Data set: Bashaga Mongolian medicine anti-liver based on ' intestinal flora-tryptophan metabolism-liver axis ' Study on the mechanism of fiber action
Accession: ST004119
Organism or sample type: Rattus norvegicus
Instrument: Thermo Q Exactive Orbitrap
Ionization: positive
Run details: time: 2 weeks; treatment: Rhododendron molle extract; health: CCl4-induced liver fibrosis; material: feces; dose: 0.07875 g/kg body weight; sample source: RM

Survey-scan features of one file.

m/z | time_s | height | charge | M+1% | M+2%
579.3502 | 238 | 3.9e5 | - | - | -
375.1802 | 238 | 3.7e5 | - | - | -
435.3251 | 238 | 3.7e5 | - | - | -
326.1961 | 238 | 3.6e5 | - | - | -
123.0807 | 238 | 3.5e5 | - | - | -
153.0547 | 238 | 3.5e5 | - | - | -
107.0497 | 238 | 3.2e5 | - | - | -
137.0598 | 240 | 1.8e6 | - | - | -
602.2228 | 240 | 1.7e6 | 1 | 37 | -
267.1380 | 240 | 1.6e6 | - | - | -
403.3532 | 240 | 1.5e6 | - | - | -
163.0754 | 240 | 1.3e6 | - | - | -
327.1591 | 240 | 1.3e6 | - | - | -
567.1861 | 240 | 1.2e6 | - | - | -
480.3173 | 240 | 1.1e6 | - | - | -
373.1284 | 240 | 9.4e5 | - | - | -
275.1641 | 240 | 7.4e5 | - | - | -
181.0859 | 240 | 6.6e5 | - | - | -
399.1418 | 240 | 6.0e5 | - | - | -
562.4575 | 240 | 5.8e5 | - | - | -
585.1966 | 240 | 5.8e5 | - | - | -
607.1787 | 240 | 5.2e5 | - | - | -
303.2318 | 240 | 5.2e5 | - | - | -
343.2631 | 240 | 4.4e5 | - | - | -
387.1440 | 240 | 4.3e5 | - | - | -
229.1588 | 240 | 3.8e5 | - | - | -
357.1347 | 240 | 3.8e5 | - | - | -
375.2530 | 240 | 3.3e5 | - | - | -
201.9927 | 240 | 2.9e5 | - | - | -
399.2896 | 240 | 2.9e5 | - | - | -
183.0806 | 240 | 2.1e5 | - | - | -
457.3313 | 243 | 2.4e6 | 1 | 25 | -
222.1125 | 243 | 2.2e6 | - | - | -
635.3074 | 243 | 1.6e6 | 1 | 30 | -
432.2414 | 243 | 1.6e6 | 1 | 20 | -
335.2216 | 243 | 1.2e6 | - | - | -
411.2357 | 243 | 1.0e6 | 1 | 27 | -
318.3004 | 243 | 9.0e5 | - | - | -
323.2580 | 243 | 5.3e5 | - | - | -
427.2053 | 243 | 4.8e5 | - | - | -
315.1228 | 243 | 4.5e5 | - | - | -
321.1693 | 243 | 4.2e5 | - | - | -
162.9845 | 243 | 3.8e5 | - | - | -
299.2006 | 243 | 3.6e5 | - | - | -
627.3381 | 243 | 3.3e5 | - | - | -
467.3153 | 243 | 2.8e5 | - | - | -
357.2062 | 243 | 2.6e5 | - | - | -
171.0346 | 243 | 2.6e5 | - | - | -
442.2098 | 245 | 1.6e6 | 2 | 50 | -
339.2528 | 245 | 7.2e5 | - | - | -
393.2256 | 245 | 4.0e5 | - | - | -
168.0737 | 245 | 3.6e5 | - | - | -
357.2428 | 245 | 3.6e5 | - | - | -
433.2580 | 245 | 3.2e5 | - | - | -
261.1850 | 245 | 2.6e5 | - | - | -
387.2528 | 247 | 2.4e6 | 1 | 29 | -
193.0861 | 247 | 1.7e6 | - | - | -
675.3055 | 247 | 1.6e6 | - | - | -
252.1230 | 247 | 1.2e6 | - | - | -
637.2748 | 247 | 9.9e5 | - | - | -
299.2367 | 247 | 9.0e5 | - | - | -
414.3072 | 247 | 8.1e5 | - | - | -
351.2318 | 247 | 7.4e5 | - | - | -
317.2112 | 247 | 6.7e5 | - | - | -
271.2054 | 247 | 6.7e5 | - | - | -
423.2742 | 247 | 6.2e5 | - | - | -
253.1950 | 247 | 5.2e5 | - | - | -
433.2199 | 247 | 4.3e5 | - | - | -
406.3790 | 247 | 3.8e5 | - | - | -
114.0737 | 247 | 3.6e5 | - | - | -
414.2308 | 247 | 3.4e5 | - | - | -
435.2361 | 247 | 3.1e5 | - | - | -
429.2999 | 249 | 2.3e6 | 1 | 34 | -
609.3276 | 249 | 2.0e6 | - | - | -
143.0397 | 249 | 1.9e6 | - | - | -
365.2322 | 249 | 1.7e6 | - | - | -
359.2579 | 249 | 1.4e6 | - | - | -
369.2423 | 249 | 1.3e6 | 1 | 29 | 27
349.2007 | 249 | 1.1e6 | - | - | -
483.3106 | 249 | 1.0e6 | - | - | -
440.1940 | 249 | 9.7e5 | - | - | -
385.2374 | 249 | 8.1e5 | - | - | -
139.1118 | 249 | 7.1e5 | - | - | -
285.1849 | 249 | 6.0e5 | - | - | -
404.2520 | 249 | 5.2e5 | - | - | -
331.1902 | 249 | 5.2e5 | - | - | -
235.0964 | 249 | 5.0e5 | - | - | -
498.3245 | 249 | 4.7e5 | - | - | -
425.2511 | 249 | 4.5e5 | - | - | -
500.3580 | 249 | 4.3e5 | - | - | -
409.2201 | 249 | 3.9e5 | - | - | -
341.2687 | 249 | 3.7e5 | - | - | -
166.9908 | 249 | 2.5e5 | - | - | -
305.2110 | 249 | 2.3e5 | - | - | -
319.1901 | 249 | 2.3e5 | - | - | -
617.2487 | 251 | 1.4e6 | - | - | -
447.3105 | 251 | 1.2e6 | 1 | 34 | -
341.2473 | 251 | 1.1e6 | - | - | -
190.0500 | 251 | 1.0e6 | - | - | -
371.1490 | 251 | 9.3e5 | - | - | -
